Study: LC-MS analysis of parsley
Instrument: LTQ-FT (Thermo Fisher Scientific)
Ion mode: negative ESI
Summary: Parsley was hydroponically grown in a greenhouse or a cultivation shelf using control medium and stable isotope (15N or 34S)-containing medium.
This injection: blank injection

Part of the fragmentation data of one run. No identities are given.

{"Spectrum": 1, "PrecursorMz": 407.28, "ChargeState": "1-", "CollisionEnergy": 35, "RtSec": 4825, "peaks": [[389.45,100],[343.33,26],[311.00,11],[361.17,10],[329.38,7],[391.56,2]]}

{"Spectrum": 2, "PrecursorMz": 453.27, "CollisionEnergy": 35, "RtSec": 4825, "peaks": [[407.36,100],[435.26,9]]}

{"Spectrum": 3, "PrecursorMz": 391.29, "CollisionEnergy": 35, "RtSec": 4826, "peaks": [[345.22,100],[373.34,28],[327.36,22],[337.06,9],[351.32,3],[357.28,3],[211.37,2],[305.16,2],[348.02,2]]}

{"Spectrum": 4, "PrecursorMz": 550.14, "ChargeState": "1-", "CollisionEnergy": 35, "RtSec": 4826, "peaks": [[456.15,100],[221.93,70],[516.33,35],[203.92,17],[505.87,15],[534.21,15],[543.01,14],[454.30,11],[490.55,11],[514.16,10],[507.11,8],[329.21,7],[496.37,7],[166.91,7],[219.90,6],[510.01,5],[488.61,5],[162.72,5],[337.13,4],[524.06,4],[483.84,4],[389.29,4],[452.09,3],[444.51,3],[456.94,3],[536.89,3],[471.71,2],[439.22,2]]}

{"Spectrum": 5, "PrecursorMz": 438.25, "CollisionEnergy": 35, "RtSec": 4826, "peaks": [[421.34,100],[394.23,58],[392.88,52],[384.42,52],[370.25,43],[368.24,41],[395.41,39],[275.31,36],[402.11,35],[419.43,31],[403.18,30],[411.46,28],[393.54,25],[420.13,17],[366.10,17],[423.21,17],[364.64,16],[196.00,13],[224.19,13],[168.67,11],[354.36,9],[391.90,5]]}

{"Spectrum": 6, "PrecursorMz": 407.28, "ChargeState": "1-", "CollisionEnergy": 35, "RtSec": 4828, "peaks": [[389.40,100],[343.35,20],[361.28,12],[329.38,8],[310.91,6],[360.58,2]]}

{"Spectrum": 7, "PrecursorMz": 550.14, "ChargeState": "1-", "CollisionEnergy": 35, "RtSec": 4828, "peaks": [[454.15,100],[219.87,72],[514.26,36],[532.60,16],[243.82,10],[201.81,10],[531.55,6],[530.21,5],[460.14,4],[534.33,4],[512.37,3],[164.93,3],[504.48,3]]}

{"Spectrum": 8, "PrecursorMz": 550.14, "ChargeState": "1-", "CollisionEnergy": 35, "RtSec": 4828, "peaks": [[456.21,100],[221.91,69],[513.93,22],[516.32,14],[506.24,12],[219.90,11],[299.68,10],[533.89,8],[535.22,8],[203.95,7],[514.56,6],[284.93,4],[405.99,4],[454.34,4],[457.34,4],[497.27,3],[329.82,3],[507.21,3],[435.30,3],[524.06,2],[179.97,2],[166.90,2],[388.29,2]]}

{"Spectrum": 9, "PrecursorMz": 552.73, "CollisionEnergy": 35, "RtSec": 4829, "peaks": [[456.38,100],[221.84,62],[455.75,34],[507.25,30],[516.20,26],[203.80,24],[457.32,19],[514.36,17],[506.17,14],[484.49,12],[537.11,8],[409.30,8],[492.67,7],[552.87,7],[454.37,6],[534.33,5],[507.96,5],[282.03,5],[535.24,5],[405.28,4],[462.23,4],[498.23,4],[219.65,4],[504.40,4],[474.67,4],[489.13,3],[468.03,3],[222.95,3]]}

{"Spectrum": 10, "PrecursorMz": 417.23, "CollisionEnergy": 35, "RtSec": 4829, "peaks": [[398.86,100],[353.34,69],[399.52,67],[373.29,38],[371.07,29],[383.43,28],[400.53,21],[401.38,18],[205.46,17],[381.02,17],[397.12,17],[389.40,13],[325.27,12],[345.20,11],[365.36,11],[335.61,10],[148.90,10],[299.18,10],[195.42,9],[249.04,9],[343.64,8],[411.07,8],[277.36,7],[357.59,6],[197.09,6],[355.53,5],[327.14,5],[409.36,4]]}

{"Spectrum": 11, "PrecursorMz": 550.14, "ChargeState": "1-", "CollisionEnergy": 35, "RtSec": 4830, "peaks": [[454.30,100],[219.88,73],[532.58,21],[514.40,20],[535.17,16],[531.67,10],[202.02,9],[485.03,6],[506.26,5],[506.87,5],[467.52,5],[504.13,4],[512.44,4],[462.31,3],[166.90,3],[505.26,3],[349.13,3]]}

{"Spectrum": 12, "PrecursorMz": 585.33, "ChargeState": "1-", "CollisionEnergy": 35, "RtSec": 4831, "peaks": [[431.30,100],[415.36,61],[567.35,19],[187.24,12],[261.25,9],[568.31,7],[243.20,4],[539.01,4],[565.27,4],[511.11,3],[560.22,3],[171.18,3],[550.23,2],[461.19,2],[521.53,2]]}

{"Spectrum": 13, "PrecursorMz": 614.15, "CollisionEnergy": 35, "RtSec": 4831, "peaks": [[569.56,100],[595.92,66],[430.98,39],[362.33,38],[516.47,37],[528.48,27],[567.97,24],[596.59,23],[486.72,22],[514.23,22],[605.39,22],[578.59,20],[361.07,19],[288.33,18],[355.45,14],[511.63,14],[526.16,12],[587.29,10],[368.11,8],[557.66,8],[564.66,7],[477.98,7],[575.56,6],[519.71,5],[346.08,4]]}

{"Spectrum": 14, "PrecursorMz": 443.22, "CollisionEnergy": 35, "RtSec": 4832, "peaks": [[387.49,100],[425.44,70],[370.66,36],[407.55,35],[353.40,35],[396.13,26],[389.48,25],[397.30,23],[405.16,20],[426.28,19],[335.19,19],[235.15,16],[423.18,16],[380.43,15],[408.46,14],[229.45,13],[339.33,13],[399.70,10],[255.37,10],[227.22,8],[379.46,7],[225.33,7],[207.16,7],[261.53,7],[367.40,7],[319.50,6],[253.40,6],[297.23,6]]}

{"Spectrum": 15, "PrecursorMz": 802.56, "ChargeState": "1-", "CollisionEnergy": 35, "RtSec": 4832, "peaks": [[742.71,100],[784.52,26],[756.35,24],[730.33,12],[279.57,8],[782.62,7],[737.58,7],[471.35,6],[757.00,5],[444.07,5],[572.89,5],[802.27,4],[694.34,4],[766.89,3],[488.63,3],[774.17,2],[735.21,2]]}

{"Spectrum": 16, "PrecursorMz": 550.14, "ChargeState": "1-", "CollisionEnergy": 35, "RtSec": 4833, "peaks": [[454.33,100],[219.88,73],[514.17,54],[531.81,24],[201.75,19],[512.35,12],[293.95,8],[504.46,8],[532.56,7],[167.02,7],[460.05,5],[473.40,4],[479.70,4],[316.09,3],[213.13,3],[503.15,3],[407.20,3],[505.33,3],[307.97,3],[533.26,2],[508.47,2],[534.41,2]]}

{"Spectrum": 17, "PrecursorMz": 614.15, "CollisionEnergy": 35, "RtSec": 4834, "peaks": [[569.79,100],[551.73,43],[596.40,39],[591.74,37],[549.84,31],[504.73,27],[530.16,27],[467.48,23],[546.31,22],[557.48,22],[568.04,20],[439.14,18],[547.33,18],[510.66,18],[545.20,17],[235.07,12],[597.49,9],[543.03,9],[609.19,7],[283.13,6],[572.61,6]]}

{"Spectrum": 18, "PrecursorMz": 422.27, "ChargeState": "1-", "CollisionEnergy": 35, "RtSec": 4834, "peaks": [[358.36,100],[375.95,74],[403.89,33],[336.51,28],[354.00,22],[326.41,15],[254.10,14],[340.41,13],[360.69,13],[328.48,10],[359.20,9],[270.27,8],[285.35,8],[378.06,7],[378.97,6],[296.06,6],[381.28,6],[221.19,6],[228.90,6],[334.44,5],[272.45,5],[387.41,4],[322.61,4],[383.93,4],[357.52,4],[362.43,3],[212.01,3],[377.11,3]]}

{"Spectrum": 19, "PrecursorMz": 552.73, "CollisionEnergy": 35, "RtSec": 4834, "peaks": [[456.24,100],[221.87,79],[516.21,30],[457.35,20],[535.49,17],[514.26,17],[508.29,13],[203.80,12],[506.21,11],[219.91,10],[543.78,9],[515.26,8],[519.34,8],[454.46,7],[523.89,6],[506.95,6],[533.99,6],[509.19,6],[167.03,5],[478.32,5],[477.41,5],[245.98,4],[364.02,4],[537.26,4],[259.07,4],[463.51,4],[460.35,3],[524.54,3]]}

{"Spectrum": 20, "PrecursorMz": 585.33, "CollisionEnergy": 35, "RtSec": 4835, "peaks": [[431.36,100],[415.41,50],[555.74,20],[407.37,19],[261.15,10],[367.36,10],[243.20,9],[409.38,9],[567.06,9],[568.42,9],[518.15,9],[539.38,8],[543.55,7],[171.26,6],[511.27,5],[516.91,4],[212.85,4],[388.93,4],[187.19,4],[369.18,4],[578.96,3],[235.19,3],[229.06,3],[293.30,3],[225.03,2],[518.81,2],[549.54,2]]}

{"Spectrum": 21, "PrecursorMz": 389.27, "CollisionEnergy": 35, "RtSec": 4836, "peaks": [[371.26,100],[373.33,23],[372.45,18],[343.26,18],[219.10,6],[271.39,4],[360.86,3],[171.41,3],[173.23,3],[355.25,3],[191.22,2]]}

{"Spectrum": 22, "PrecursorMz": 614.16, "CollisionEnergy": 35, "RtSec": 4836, "peaks": [[546.11,100],[595.50,99],[570.57,74],[550.36,67],[596.53,51],[545.16,47],[349.20,43],[582.38,42],[533.22,34],[281.65,25],[556.05,24],[454.98,21],[568.14,21],[366.23,20],[485.76,18],[607.87,17],[381.09,16],[472.19,16],[351.97,16],[558.83,16],[307.81,15],[291.00,14],[614.09,8]]}

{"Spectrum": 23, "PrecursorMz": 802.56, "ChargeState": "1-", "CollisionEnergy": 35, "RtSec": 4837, "peaks": [[742.68,100],[742.04,11],[455.19,10],[766.89,9],[785.17,5],[472.13,4],[756.44,3],[784.25,3],[738.46,2]]}

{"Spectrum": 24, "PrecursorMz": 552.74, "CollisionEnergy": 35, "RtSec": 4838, "peaks": [[456.33,100],[221.93,61],[203.97,28],[506.23,26],[219.94,17],[534.59,13],[516.20,11],[507.28,9],[457.42,8],[316.07,8],[342.86,8],[442.46,7],[347.25,6],[498.12,6],[462.05,6],[508.13,6],[552.83,5],[517.13,5],[476.20,4],[509.17,4],[535.54,4],[486.58,4],[206.07,3],[314.28,3],[514.37,3],[454.32,3],[538.49,3],[521.38,2]]}

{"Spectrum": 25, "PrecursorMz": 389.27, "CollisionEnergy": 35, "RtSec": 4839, "peaks": [[371.27,100],[372.31,21],[343.21,11],[373.31,10],[205.11,6],[353.30,5],[173.06,5],[374.30,5],[344.60,3],[219.19,3],[162.97,2],[325.23,2],[191.04,2]]}

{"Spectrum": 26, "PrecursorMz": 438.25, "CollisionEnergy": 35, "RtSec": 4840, "peaks": [[420.46,100],[391.97,99],[419.69,93],[400.30,85],[392.70,55],[403.29,52],[415.70,48],[328.36,44],[349.36,41],[340.09,33],[409.06,29],[421.33,27],[395.09,27],[401.22,26],[418.31,26],[323.45,25],[396.46,24],[281.15,23],[370.29,20],[382.36,19],[401.94,19],[344.15,18],[363.97,17],[354.21,16],[350.62,15],[399.05,13],[355.24,10],[394.37,9]]}

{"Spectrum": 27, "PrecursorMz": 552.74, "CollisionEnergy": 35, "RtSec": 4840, "peaks": [[456.29,100],[221.83,57],[516.38,41],[507.36,20],[203.86,19],[457.28,19],[514.20,15],[506.16,12],[508.86,11],[537.30,11],[454.28,10],[462.41,8],[222.67,8],[421.42,7],[424.98,7],[533.22,6],[509.73,5],[219.79,4],[538.08,4],[417.25,4],[514.88,4],[272.69,4],[534.06,4],[292.90,4],[535.03,3],[464.21,3],[484.32,3],[552.83,2]]}

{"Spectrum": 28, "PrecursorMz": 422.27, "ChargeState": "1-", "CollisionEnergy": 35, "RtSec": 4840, "peaks": [[358.28,100],[404.43,69],[271.37,56],[375.99,51],[340.41,47],[343.43,21],[377.84,20],[415.38,20],[326.38,19],[357.19,15],[322.40,13],[256.15,10],[325.47,9],[386.11,9],[342.16,7],[377.01,7],[355.05,6],[188.25,5],[140.13,5],[272.05,5],[339.01,5],[269.92,5],[217.62,5],[200.25,4],[384.20,4],[389.94,4],[380.86,3],[229.65,3]]}

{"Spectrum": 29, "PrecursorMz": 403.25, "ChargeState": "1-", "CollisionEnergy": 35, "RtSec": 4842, "peaks": [[359.21,100],[341.37,48],[387.40,38],[361.43,4],[388.16,4],[331.27,2]]}

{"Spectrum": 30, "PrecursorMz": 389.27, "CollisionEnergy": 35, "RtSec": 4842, "peaks": [[371.32,100],[372.42,19],[343.16,16],[373.38,7],[325.23,3],[171.03,3],[345.17,3],[219.08,2],[353.45,2],[205.05,2],[176.97,2]]}

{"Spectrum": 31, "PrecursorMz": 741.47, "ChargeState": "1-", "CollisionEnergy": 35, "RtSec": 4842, "peaks": [[505.42,100],[277.46,9],[723.86,8],[483.42,7],[711.90,4],[673.39,4],[681.86,3],[736.14,3],[677.78,2],[576.51,2],[708.69,2],[411.20,2]]}

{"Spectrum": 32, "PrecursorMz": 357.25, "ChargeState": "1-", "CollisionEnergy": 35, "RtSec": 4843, "peaks": [[341.24,100],[343.38,7]]}

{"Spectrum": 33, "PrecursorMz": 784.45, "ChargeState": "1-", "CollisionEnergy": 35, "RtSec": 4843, "peaks": [[454.22,100],[455.33,52],[749.59,32],[738.69,6],[767.98,6],[440.28,5],[719.81,4],[747.52,4],[730.59,4],[245.10,4],[765.14,3],[691.74,3],[741.19,3],[748.73,3],[766.86,3],[457.32,3],[711.28,2],[776.55,2]]}

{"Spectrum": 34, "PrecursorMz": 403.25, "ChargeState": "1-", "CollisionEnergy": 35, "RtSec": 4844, "peaks": [[359.24,100],[341.37,34],[387.31,24],[361.28,4],[287.43,3],[387.94,2],[259.17,2]]}

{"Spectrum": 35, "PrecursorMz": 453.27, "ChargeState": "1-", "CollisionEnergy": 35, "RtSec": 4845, "peaks": [[407.42,100],[434.89,4]]}

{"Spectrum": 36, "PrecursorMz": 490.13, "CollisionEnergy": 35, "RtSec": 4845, "peaks": [[454.24,100],[471.50,5],[445.35,3],[452.09,3],[444.31,3],[443.21,3]]}

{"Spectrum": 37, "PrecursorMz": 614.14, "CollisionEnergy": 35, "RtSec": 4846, "peaks": [[570.92,100],[568.05,74],[595.74,58],[577.29,49],[578.36,41],[596.77,28],[435.13,21],[539.36,20],[567.24,18],[457.40,17],[508.60,16],[425.50,12],[397.61,12],[569.71,11],[555.39,11],[536.50,10],[430.28,10],[593.13,10],[613.79,8],[535.79,7],[579.75,5],[517.44,5],[503.99,5],[269.19,4],[313.13,4]]}

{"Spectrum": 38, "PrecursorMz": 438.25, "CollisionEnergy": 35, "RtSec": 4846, "peaks": [[420.31,100],[232.12,67],[330.85,51],[348.97,48],[369.36,46],[241.13,43],[373.52,42],[419.06,39],[392.99,37],[402.39,35],[394.58,34],[419.70,33],[392.03,32],[299.18,31],[438.31,30],[205.13,21],[400.25,20],[334.11,17],[366.27,16],[371.14,16],[374.93,15],[421.07,9]]}

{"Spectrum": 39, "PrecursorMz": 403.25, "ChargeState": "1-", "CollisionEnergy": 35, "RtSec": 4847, "peaks": [[357.24,100],[339.31,85],[384.71,11],[385.49,11],[367.24,9],[148.86,3],[358.82,3],[387.60,3],[343.30,3],[323.45,2],[395.34,2],[216.97,2]]}

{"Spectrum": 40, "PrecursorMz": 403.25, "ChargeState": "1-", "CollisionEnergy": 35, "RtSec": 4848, "peaks": [[359.24,100],[387.27,21],[341.38,18],[337.13,3]]}

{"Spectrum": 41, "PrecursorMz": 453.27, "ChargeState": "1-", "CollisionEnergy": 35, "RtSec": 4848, "peaks": [[407.36,100],[435.14,8]]}

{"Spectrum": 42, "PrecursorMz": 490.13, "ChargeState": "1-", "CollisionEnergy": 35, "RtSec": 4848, "peaks": [[454.32,100],[472.17,3],[452.09,3],[444.22,2],[443.43,2]]}

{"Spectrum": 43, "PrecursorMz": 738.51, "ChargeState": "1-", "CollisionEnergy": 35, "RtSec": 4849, "peaks": [[279.29,100],[648.27,20],[692.23,19],[458.28,12],[702.64,8],[720.07,7],[653.89,6],[724.40,5],[476.56,5],[718.21,5],[680.11,5],[738.47,4],[667.74,4],[661.44,4],[721.05,4],[378.16,4],[528.49,3],[728.92,2],[567.08,2]]}

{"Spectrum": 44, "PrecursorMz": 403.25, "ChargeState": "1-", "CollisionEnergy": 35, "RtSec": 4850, "peaks": [[357.20,100],[339.32,92],[385.20,29],[387.44,6],[359.32,3],[365.94,3],[331.37,3],[380.27,2],[362.21,2],[366.90,2],[225.12,2]]}

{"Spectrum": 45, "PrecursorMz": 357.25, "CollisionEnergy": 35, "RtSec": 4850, "peaks": [[339.26,100],[323.26,18],[341.37,12],[312.98,5],[299.46,5],[257.17,5],[271.31,4],[243.14,4],[229.28,4],[215.07,4],[340.42,3],[293.07,3],[297.36,3],[199.14,3],[245.15,2],[283.47,2],[213.12,2],[259.20,2],[321.15,2],[285.33,2],[315.42,2],[173.10,2]]}

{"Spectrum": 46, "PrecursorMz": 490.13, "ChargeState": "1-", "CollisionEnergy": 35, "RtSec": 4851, "peaks": [[454.31,100],[471.49,3],[472.22,2],[452.13,2],[472.96,2],[453.14,2],[444.35,2]]}

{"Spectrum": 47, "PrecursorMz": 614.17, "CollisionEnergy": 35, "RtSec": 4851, "peaks": [[567.75,100],[595.30,68],[346.46,43],[513.03,43],[605.86,32],[534.32,32],[571.27,30],[578.42,25],[460.51,24],[570.04,23],[590.66,23],[432.03,22],[348.13,22],[447.30,15],[593.02,15],[495.63,15],[546.36,15],[474.81,14],[613.86,14],[356.06,13],[227.03,13],[441.48,13],[450.51,13],[596.19,11],[585.91,11],[555.62,10],[390.28,6],[576.25,6]]}

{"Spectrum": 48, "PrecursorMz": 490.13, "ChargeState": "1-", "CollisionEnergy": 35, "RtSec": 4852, "peaks": [[456.25,100],[454.22,63],[455.30,32],[445.48,10],[446.69,7],[473.83,6],[262.36,2],[433.96,2]]}

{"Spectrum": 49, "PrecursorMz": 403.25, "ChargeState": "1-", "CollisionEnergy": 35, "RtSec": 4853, "peaks": [[339.23,100],[357.29,84],[385.17,43],[356.67,17],[387.43,14],[311.49,4],[358.69,4],[229.09,4],[335.85,3],[349.25,3],[346.98,2],[399.45,2]]}

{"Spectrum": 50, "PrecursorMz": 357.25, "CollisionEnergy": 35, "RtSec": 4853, "peaks": [[339.28,100],[323.39,22],[341.34,10],[313.21,6],[229.17,6],[315.48,5],[297.33,4],[285.23,4],[257.26,4],[311.34,3],[271.46,3],[213.15,3],[301.13,3],[299.35,2],[215.13,2],[199.15,2]]}

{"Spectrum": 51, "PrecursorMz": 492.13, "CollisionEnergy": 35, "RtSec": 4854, "peaks": [[456.24,100],[454.16,42],[455.26,24],[445.41,12],[473.74,5],[474.59,4],[227.09,3],[289.27,3],[350.64,3],[446.30,2],[470.36,2]]}
